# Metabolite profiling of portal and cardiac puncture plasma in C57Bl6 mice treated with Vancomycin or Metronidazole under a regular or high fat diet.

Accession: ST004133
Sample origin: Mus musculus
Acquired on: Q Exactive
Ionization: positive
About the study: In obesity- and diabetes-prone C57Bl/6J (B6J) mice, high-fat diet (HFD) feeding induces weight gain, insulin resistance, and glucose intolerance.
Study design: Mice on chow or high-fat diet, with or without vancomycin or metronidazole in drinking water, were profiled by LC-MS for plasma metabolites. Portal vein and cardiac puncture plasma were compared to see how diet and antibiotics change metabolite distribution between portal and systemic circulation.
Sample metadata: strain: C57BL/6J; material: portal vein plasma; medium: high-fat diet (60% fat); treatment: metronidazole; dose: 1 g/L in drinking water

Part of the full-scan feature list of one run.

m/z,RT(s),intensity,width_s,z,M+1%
86.060,371,6.6e5,4,-,-
144.174,371,2.4e5,2,-,-
132.047,371,2.0e5,2,-,-
612.422,371,1.9e5,2,-,-
559.052,371,2.8e5,2,-,-
127.072,371,2.6e5,2,-,-
167.015,371,9.1e5,1,-,-
343.121,372,1.4e6,2,1,14
78.045,372,5.8e5,3,-,-
354.135,372,5.3e5,2,-,-
189.122,372,7.5e5,3,-,-
159.944,372,4.4e5,1,-,-
232.062,372,1.9e6,3,-,-
369.381,372,1.2e6,2,-,-
204.083,372,1.1e6,1,-,-
248.073,372,7.2e5,1,-,-
204.090,372,1.5e6,2,-,-
131.060,372,3.9e5,1,-,-
78.045,373,1.4e6,4,-,-
102.045,373,4.7e5,1,-,-
91.053,374,1.5e6,3,-,-
159.947,374,1.4e6,2,-,-
208.043,374,1.0e6,5,-,-
160.007,374,6.7e5,2,-,-
206.033,374,2.2e6,4,-,-
107.049,374,7.3e5,3,-,-
408.194,374,6.6e5,2,-,-
77.037,374,1.6e6,3,-,-
282.060,374,8.0e5,4,-,-
417.128,375,2.8e6,4,-,-
159.947,375,2.1e6,2,-,-
123.060,375,1.1e6,3,-,-
159.889,375,5.6e5,3,-,-
144.080,375,1.9e6,2,-,-
332.060,376,1.8e6,1,-,-
127.020,376,1.6e6,2,-,-
454.075,376,2.8e6,2,-,-
319.109,376,6.7e5,4,-,-
704.102,377,3.0e6,3,1,43
159.949,377,7.7e5,2,-,-
